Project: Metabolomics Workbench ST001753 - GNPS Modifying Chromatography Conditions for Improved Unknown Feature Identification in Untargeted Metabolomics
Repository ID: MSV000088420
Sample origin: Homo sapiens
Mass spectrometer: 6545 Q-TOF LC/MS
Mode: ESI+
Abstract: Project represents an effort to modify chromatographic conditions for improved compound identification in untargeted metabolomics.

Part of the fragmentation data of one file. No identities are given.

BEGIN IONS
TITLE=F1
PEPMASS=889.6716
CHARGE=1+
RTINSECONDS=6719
207.999 10
408.373 7
578.530 5
579.513 8
609.449 10
720.444 6
871.787 8
889.669 999
END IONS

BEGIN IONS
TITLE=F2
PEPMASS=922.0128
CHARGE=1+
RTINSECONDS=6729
46.065 19
72.081 6
147.078 7
262.218 6
317.203 7
634.845 5
922.009 999
END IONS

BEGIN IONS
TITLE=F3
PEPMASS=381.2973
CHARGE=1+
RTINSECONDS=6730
76.997 185
90.064 139
90.975 41
91.977 111
97.099 120
117.956 70
147.083 94
173.115 166
219.113 208
247.247 71
335.256 39
336.139 345
336.193 32
349.161 60
381.296 999
END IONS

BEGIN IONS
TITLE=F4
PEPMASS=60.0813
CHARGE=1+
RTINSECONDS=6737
43.020 32
44.050 999
45.058 198
60.081 272
END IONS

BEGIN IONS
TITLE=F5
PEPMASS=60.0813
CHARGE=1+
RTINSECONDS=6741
44.050 999
45.058 130
60.081 147
END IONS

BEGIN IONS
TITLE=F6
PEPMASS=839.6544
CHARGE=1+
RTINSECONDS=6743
106.084 17
404.903 16
430.895 15
431.917 15
567.843 11
635.746 6
704.948 16
790.525 9
839.650 999
END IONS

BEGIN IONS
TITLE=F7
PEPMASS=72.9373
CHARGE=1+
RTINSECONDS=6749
42.034 65
44.013 129
44.050 300
55.935 970
56.051 58
70.066 96
70.447 29
72.938 999
END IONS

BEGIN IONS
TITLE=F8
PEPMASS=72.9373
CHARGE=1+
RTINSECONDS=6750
42.034 106
44.051 736
44.980 90
45.053 91
55.055 97
55.935 626
56.935 79
72.938 999
END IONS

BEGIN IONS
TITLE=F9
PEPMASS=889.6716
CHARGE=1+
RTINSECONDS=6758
88.110 74
90.091 40
100.110 15
150.096 45
226.951 26
262.243 13
277.902 30
279.231 27
367.883 30
413.880 13
577.514 18
589.516 13
593.514 19
597.487 27
609.499 23
696.017 39
721.804 43
763.152 18
822.647 14
855.741 15
872.937 18
889.668 999
END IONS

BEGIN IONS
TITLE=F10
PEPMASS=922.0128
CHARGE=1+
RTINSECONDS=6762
46.066 33
70.063 6
89.948 5
121.050 26
226.948 9
228.907 5
317.207 9
433.934 6
569.457 5
641.514 11
677.978 7
922.009 999
END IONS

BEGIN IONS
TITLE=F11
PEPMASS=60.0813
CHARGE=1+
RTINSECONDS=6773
43.018 75
44.050 999
45.058 428
60.081 234
END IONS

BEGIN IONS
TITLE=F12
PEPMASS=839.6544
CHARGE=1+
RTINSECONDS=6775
97.100 9
158.964 10
268.935 8
308.889 10
430.915 7
431.916 8
567.888 5
751.814 6
839.651 999
END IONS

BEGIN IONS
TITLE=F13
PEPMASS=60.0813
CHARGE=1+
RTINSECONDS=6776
44.050 999
45.058 394
60.081 171
END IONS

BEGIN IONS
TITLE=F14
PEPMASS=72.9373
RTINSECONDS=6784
44.050 828
44.996 67
45.033 179
45.054 115
46.065 160
55.935 999
57.058 37
70.066 218
72.937 873
END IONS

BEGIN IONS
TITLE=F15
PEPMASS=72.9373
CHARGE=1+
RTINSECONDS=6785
42.036 127
44.050 999
44.998 86
45.034 137
55.935 432
70.063 77
72.936 411
END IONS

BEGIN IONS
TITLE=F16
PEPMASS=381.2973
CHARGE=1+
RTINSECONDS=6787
57.071 34
64.977 36
90.978 365
109.099 36
111.006 131
135.116 112
147.077 133
154.962 180
177.003 180
209.080 128
221.190 77
275.817 54
276.043 14
381.296 999
END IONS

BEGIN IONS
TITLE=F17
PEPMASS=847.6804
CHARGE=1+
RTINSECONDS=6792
46.066 245
335.213 7
619.464 9
780.549 37
847.677 999
END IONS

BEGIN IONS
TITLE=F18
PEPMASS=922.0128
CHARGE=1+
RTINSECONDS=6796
46.066 11
60.055 9
67.054 7
121.050 15
226.949 7
789.975 10
807.984 6
922.008 999
END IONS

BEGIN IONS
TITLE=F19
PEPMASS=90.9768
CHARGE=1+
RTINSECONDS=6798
41.038 90
42.035 40
65.040 999
72.939 266
73.934 42
END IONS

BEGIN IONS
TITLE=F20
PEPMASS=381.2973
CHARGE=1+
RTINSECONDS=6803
57.071 41
64.977 95
73.038 385
73.069 16
90.977 263
91.005 16
111.079 251
116.053 80
146.911 64
179.101 94
183.056 139
246.794 67
284.971 14
317.783 35
341.069 17
349.188 149
350.225 88
381.293 999
END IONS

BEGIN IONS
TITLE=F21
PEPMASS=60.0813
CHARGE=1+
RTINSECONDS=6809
43.018 39
44.050 999
45.058 230
60.081 183
END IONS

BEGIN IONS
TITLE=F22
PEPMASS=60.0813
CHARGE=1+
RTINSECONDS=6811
44.050 999
45.058 319
60.081 105
END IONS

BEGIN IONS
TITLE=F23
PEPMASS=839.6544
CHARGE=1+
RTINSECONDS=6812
64.977 5
86.059 8
184.069 28
226.952 7
362.919 28
401.213 11
411.916 13
430.912 11
431.855 8
703.847 15
704.750 8
718.583 23
718.659 7
754.972 45
771.658 14
816.008 12
839.651 999
END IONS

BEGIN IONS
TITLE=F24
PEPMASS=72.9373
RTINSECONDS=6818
44.050 354
45.055 227
55.934 903
56.049 143
57.058 140
58.065 76
70.066 35
72.938 999
END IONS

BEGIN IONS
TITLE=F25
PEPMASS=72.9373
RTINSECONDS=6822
42.034 417
44.014 207
44.050 899
44.998 92
45.034 130
45.054 62
45.064 76
55.935 539
56.049 65
57.057 103
72.937 999
END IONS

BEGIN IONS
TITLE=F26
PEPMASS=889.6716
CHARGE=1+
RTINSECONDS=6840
100.110 19
226.951 13
280.900 7
380.933 8
527.796 16
548.174 19
575.483 6
605.531 14
611.466 9
663.246 11
701.780 8
714.974 6
792.684 7
816.584 6
821.638 9
867.466 13
883.591 6
888.001 7
889.668 999
END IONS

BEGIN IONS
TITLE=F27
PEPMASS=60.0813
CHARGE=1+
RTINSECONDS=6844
43.019 99
43.029 67
44.050 999
45.058 485
60.082 110
END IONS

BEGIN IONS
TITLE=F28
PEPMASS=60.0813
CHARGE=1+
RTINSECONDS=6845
42.034 42
43.018 55
43.029 33
44.050 999
45.058 441
60.081 85
END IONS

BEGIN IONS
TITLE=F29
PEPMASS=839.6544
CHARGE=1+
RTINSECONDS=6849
184.069 11
226.951 9
355.818 13
362.114 37
430.910 12
502.015 13
634.874 20
653.542 26
722.475 13
771.837 6
794.007 7
808.468 19
837.610 7
839.649 999
END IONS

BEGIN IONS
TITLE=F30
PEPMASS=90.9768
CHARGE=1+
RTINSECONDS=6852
44.050 311
62.928 60
62.964 117
65.038 999
66.066 61
71.073 106
73.084 87
END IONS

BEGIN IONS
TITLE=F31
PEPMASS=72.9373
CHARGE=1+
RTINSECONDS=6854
41.028 43
42.035 225
43.018 143
43.036 136
44.050 405
45.034 93
55.935 999
56.012 76
56.049 96
57.057 135
72.937 326
END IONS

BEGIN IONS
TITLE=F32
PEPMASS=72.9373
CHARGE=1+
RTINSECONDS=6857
42.035 117
43.019 60
43.035 28
44.013 79
44.050 888
44.998 39
55.935 905
56.050 84
57.057 144
72.937 999
END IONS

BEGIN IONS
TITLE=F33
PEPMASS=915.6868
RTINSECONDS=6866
62.060 21
114.064 17
311.230 14
430.907 11
488.381 6
507.862 6
571.463 16
577.516 10
584.806 8
605.546 9
610.523 7
617.509 14
618.270 7
634.581 6
643.805 12
644.810 5
655.557 8
780.550 5
790.366 14
860.673 12
895.974 8
915.683 999
END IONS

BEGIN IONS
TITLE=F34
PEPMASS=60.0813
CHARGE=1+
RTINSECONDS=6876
44.050 999
45.058 206
60.082 138
END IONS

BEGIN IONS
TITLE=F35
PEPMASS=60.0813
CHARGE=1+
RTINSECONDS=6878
42.035 46
43.020 48
44.050 999
45.058 378
60.081 123
END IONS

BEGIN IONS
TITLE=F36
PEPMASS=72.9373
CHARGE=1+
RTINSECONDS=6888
41.039 36
42.034 380
44.050 645
44.072 66
44.144 23
55.935 484
56.049 54
57.057 45
72.937 999
END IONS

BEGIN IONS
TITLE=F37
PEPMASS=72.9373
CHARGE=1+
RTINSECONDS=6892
44.050 999
45.033 66
55.935 918
57.057 72
70.066 81
72.937 989
END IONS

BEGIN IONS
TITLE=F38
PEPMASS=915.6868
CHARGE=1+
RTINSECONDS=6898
88.113 9
90.091 6
241.924 12
566.883 15
576.493 6
577.819 6
603.529 6
780.548 19
835.678 5
847.126 5
899.484 6
915.682 999
END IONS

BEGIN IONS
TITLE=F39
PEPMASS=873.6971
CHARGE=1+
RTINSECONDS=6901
46.066 228
47.067 8
81.070 7
211.201 7
571.465 9
591.428 7
864.424 8
873.692 999
END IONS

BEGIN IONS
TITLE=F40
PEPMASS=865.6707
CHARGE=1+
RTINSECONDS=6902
158.962 13
185.155 7
202.213 23
236.103 9
306.889 14
343.206 8
345.200 7
592.478 8
605.551 5
645.498 5
673.855 6
865.668 999
END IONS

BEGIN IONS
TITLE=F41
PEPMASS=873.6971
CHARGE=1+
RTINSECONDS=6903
46.066 260
47.069 17
157.098 8
571.464 11
873.693 999
END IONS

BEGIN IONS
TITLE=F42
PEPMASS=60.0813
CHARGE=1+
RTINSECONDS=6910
42.034 34
44.050 999
45.058 269
60.082 177
END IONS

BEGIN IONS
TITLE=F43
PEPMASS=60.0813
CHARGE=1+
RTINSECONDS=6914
44.050 999
45.058 139
60.082 69
END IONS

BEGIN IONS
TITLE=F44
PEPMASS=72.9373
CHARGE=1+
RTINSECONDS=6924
42.033 59
44.050 390
55.055 59
55.935 999
57.055 46
58.042 33
72.937 822
END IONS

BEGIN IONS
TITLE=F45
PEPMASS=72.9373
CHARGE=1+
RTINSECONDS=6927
42.035 193
43.399 23
44.050 331
45.034 27
45.053 97
55.054 126
55.934 731
57.057 121
58.060 48
70.066 63
72.937 999
END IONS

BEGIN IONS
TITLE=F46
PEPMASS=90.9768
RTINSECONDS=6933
65.038 999
END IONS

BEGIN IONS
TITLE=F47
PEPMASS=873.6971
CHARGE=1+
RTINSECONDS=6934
46.066 563
47.070 24
617.451 18
806.559 17
873.692 999
END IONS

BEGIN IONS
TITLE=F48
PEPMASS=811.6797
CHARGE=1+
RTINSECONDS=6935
71.083 22
95.085 23
184.073 163
185.079 10
226.951 17
336.926 24
393.295 7
539.805 11
540.882 19
587.304 16
679.490 8
779.272 6
779.773 6
809.564 6
811.678 999
END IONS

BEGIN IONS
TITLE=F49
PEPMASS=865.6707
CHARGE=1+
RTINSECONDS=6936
202.210 5
226.950 11
416.867 10
525.865 6
786.983 19
865.668 999
END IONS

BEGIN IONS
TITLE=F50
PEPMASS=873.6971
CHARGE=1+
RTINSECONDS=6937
46.066 570
873.692 999
END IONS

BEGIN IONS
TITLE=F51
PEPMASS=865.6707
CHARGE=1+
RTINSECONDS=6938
226.948 13
267.917 5
439.421 5
577.770 6
667.295 10
730.707 10
753.676 6
847.722 5
850.239 8
865.669 999
END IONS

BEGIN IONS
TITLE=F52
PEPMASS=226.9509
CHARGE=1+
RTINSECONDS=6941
41.040 107
46.987 53
51.940 59
79.958 77
85.030 51
90.977 999
99.043 49
107.086 75
139.018 129
147.013 56
147.110 63
153.068 115
166.963 82
167.017 80
184.109 124
223.780 70
END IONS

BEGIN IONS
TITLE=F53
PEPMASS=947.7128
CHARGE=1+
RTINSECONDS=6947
46.066 129
57.068 16
65.037 11
88.113 26
121.050 9
158.960 12
286.204 26
317.207 11
341.306 20
430.904 9
490.944 13
493.382 36
595.384 15
735.127 10
743.678 11
780.540 20
787.785 10
795.614 21
887.714 10
901.979 8
929.847 9
947.708 999
END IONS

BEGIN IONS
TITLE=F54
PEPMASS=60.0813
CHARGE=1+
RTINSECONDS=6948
43.018 65
43.030 53
44.050 999
45.058 225
60.081 58
END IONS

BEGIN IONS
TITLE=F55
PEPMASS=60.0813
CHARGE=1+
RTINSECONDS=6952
44.050 999
45.058 246
60.081 140
END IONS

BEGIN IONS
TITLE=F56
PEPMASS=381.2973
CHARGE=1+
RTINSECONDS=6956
90.975 306
96.086 101
147.912 38
159.077 49
177.166 318
177.212 15
178.097 82
191.963 57
201.805 125
206.870 46
247.237 76
257.814 90
300.139 174
337.250 220
349.198 263
349.231 260
381.296 999
END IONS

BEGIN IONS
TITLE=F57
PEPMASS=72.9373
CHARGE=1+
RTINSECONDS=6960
42.034 118
44.022 61
44.050 999
55.935 450
56.936 49
57.057 57
72.937 766
END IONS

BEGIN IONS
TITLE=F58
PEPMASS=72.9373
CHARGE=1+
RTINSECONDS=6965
42.034 341
44.012 59
44.050 122
45.033 106
55.934 999
70.066 54
72.936 664
END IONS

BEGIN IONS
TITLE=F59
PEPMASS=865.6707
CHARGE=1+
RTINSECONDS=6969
400.660 7
457.886 7
516.834 7
629.789 11
780.543 10
865.666 999
END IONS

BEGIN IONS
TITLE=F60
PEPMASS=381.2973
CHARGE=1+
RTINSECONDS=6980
69.072 290
73.038 139
90.974 190
123.118 176
200.033 123
209.187 205
213.122 287
222.156 380
222.189 44
229.804 217
235.028 100
245.105 189
248.992 282
285.106 176
286.907 172
290.789 128
306.156 39
307.142 66
318.211 102
349.237 115
364.352 475
381.295 999
END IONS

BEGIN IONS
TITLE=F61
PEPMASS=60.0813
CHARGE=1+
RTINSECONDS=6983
42.035 34
44.050 999
45.058 202
60.081 125
END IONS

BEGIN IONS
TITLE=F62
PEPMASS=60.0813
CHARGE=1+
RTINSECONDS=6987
44.050 999
45.058 322
60.081 168
END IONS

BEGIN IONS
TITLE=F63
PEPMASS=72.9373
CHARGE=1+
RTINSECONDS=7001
41.040 48
43.018 229
44.050 535
55.935 999
56.049 119
70.065 65
72.937 622
END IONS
